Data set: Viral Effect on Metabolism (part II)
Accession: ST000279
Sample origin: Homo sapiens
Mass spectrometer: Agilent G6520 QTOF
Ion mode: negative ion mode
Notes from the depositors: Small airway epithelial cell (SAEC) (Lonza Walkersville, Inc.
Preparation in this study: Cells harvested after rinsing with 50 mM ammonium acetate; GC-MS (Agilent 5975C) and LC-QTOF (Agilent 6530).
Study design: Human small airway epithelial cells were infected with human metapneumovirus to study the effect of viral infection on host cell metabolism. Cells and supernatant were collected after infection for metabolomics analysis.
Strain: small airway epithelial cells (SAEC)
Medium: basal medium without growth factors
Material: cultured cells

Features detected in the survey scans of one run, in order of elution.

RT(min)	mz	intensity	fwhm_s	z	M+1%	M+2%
3.58	305.247	2.2e3	13	-	-	-
3.58	170.079	1.9e3	38	-	-	-
3.58	308.190	1.1e3	13	-	-	-
3.58	844.544	1.0e3	16	-	-	-
3.60	509.335	2.7e3	11	-	-	-
3.60	495.333	1.9e3	12	-	-	-
3.62	365.265	2.9e3	22	-	-	-
3.62	201.036	1.6e3	27	-	-	-
3.63	132.092	1.5e3	36	-	-	-
3.63	312.161	1.3e3	18	-	-	-
3.63	477.322	1.3e3	13	-	-	-
3.63	283.164	1.3e3	9	-	-	-
3.63	303.231	1.0e3	11	-	-	-
3.65	843.537	2.1e3	12	-	-	-
3.65	249.149	9.6e2	9	-	-	-
3.67	221.017	9.7e2	19	-	-	-
3.68	359.125	1.2e3	9	-	-	-
3.68	494.965	1.2e3	6	-	-	-
3.68	817.523	1.1e3	14	-	-	-
3.70	153.018	1.0e3	14	-	-	-
3.72	356.173	2.4e3	39	-	-	-
3.72	855.499	2.1e3	17	1	62	-
3.72	220.065	1.6e3	19	-	-	-
3.73	280.233	1.4e3	8	-	-	-
3.73	271.227	1.3e3	21	-	-	-
3.73	447.273	1.1e3	9	-	-	-
3.73	88.041	1.1e3	44	-	-	-
3.73	157.032	1.0e3	42	-	-	-
3.73	461.301	9.8e2	8	-	-	-
3.75	546.171	2.1e3	18	-	-	-
3.75	307.084	1.5e3	21	-	-	-
3.75	171.101	9.6e2	37	-	-	-
3.77	267.232	1.9e3	14	-	-	-
3.77	829.485	1.8e3	15	1	41	-
3.77	183.011	1.1e3	62	-	-	-
3.77	352.227	1.1e3	15	-	-	-
3.77	414.134	9.9e2	8	-	-	-
3.77	373.179	9.8e2	7	-	-	-
3.78	449.291	2.4e3	14	-	-	-
3.78	427.123	9.7e2	17	-	-	-
3.80	467.303	2.9e3	12	-	-	-
3.80	95.014	2.0e3	70	-	-	-
3.80	359.122	1.3e3	10	-	-	-
3.80	87.009	1.3e3	16	-	-	-
3.80	903.561	1.1e3	13	-	-	-
3.80	394.293	1.0e3	11	-	-	-
3.82	300.111	1.1e3	16	-	-	-
3.83	181.064	2.5e3	27	-	-	-
3.83	337.236	2.4e3	60	-	-	-
3.83	214.050	1.8e3	14	-	-	-
3.85	212.081	2.3e3	9	-	-	-
3.85	535.302	1.8e3	13	1	45	26
3.85	315.250	1.2e3	17	-	-	-
3.85	240.080	1.1e3	29	-	-	-
3.85	433.289	1.0e3	25	-	-	-
3.85	270.152	1.0e3	8	-	-	-
3.87	149.045	2.7e3	19	-	-	-
3.87	205.053	2.4e3	123	-	-	-
3.87	125.019	1.7e3	38	-	-	-
3.87	781.482	1.6e3	14	-	-	-
3.87	226.058	1.3e3	11	-	-	-
3.87	807.991	1.0e3	30	-	-	-
3.88	184.059	3.0e3	21	-	-	-
3.88	107.036	2.0e3	24	-	-	-
3.88	282.033	1.3e3	48	-	-	-
3.88	312.159	9.6e2	6	-	-	-
3.90	279.227	1.6e3	5	-	-	-
3.90	511.297	1.2e3	21	-	-	-
3.90	295.225	1.1e3	17	-	-	-
3.90	344.982	9.6e2	10	-	-	-
3.92	278.124	1.6e3	13	-	-	-
3.92	199.078	1.2e3	30	-	-	-
3.93	533.286	1.6e3	14	-	-	-
3.93	251.200	1.3e3	16	-	-	-
3.93	165.022	1.2e3	17	-	-	-
3.93	337.135	1.1e3	19	-	-	-
3.97	357.181	1.5e3	17	-	-	-
3.97	172.040	1.1e3	15	-	-	-
4.00	510.291	2.7e3	15	-	-	-
4.00	355.154	1.4e3	9	-	-	-
4.00	285.268	1.0e3	11	-	-	-
4.00	295.230	1.0e3	16	-	-	-
4.02	507.272	2.3e3	15	1	39	-
4.02	447.133	2.0e3	13	-	-	-
4.02	351.100	1.2e3	20	-	-	-
4.07	287.103	1.2e3	23	-	-	-
4.08	212.071	2.1e3	9	-	-	-
4.08	315.253	1.9e3	57	1	31	-
4.08	221.014	1.2e3	27	-	-	-
4.08	882.997	1.0e3	46	-	-	-
4.08	358.160	1.0e3	10	-	-	-
4.10	225.185	2.9e3	19	-	-	-
4.10	311.147	1.6e3	7	-	-	-
4.10	280.985	1.4e3	11	-	-	-
4.12	222.038	1.6e3	15	-	-	-
4.12	483.272	1.5e3	16	-	-	-
4.12	362.106	1.3e3	19	-	-	-
4.13	256.025	1.1e3	8	-	-	-
4.13	361.096	1.1e3	33	-	-	-
4.15	270.219	1.4e3	12	-	-	-
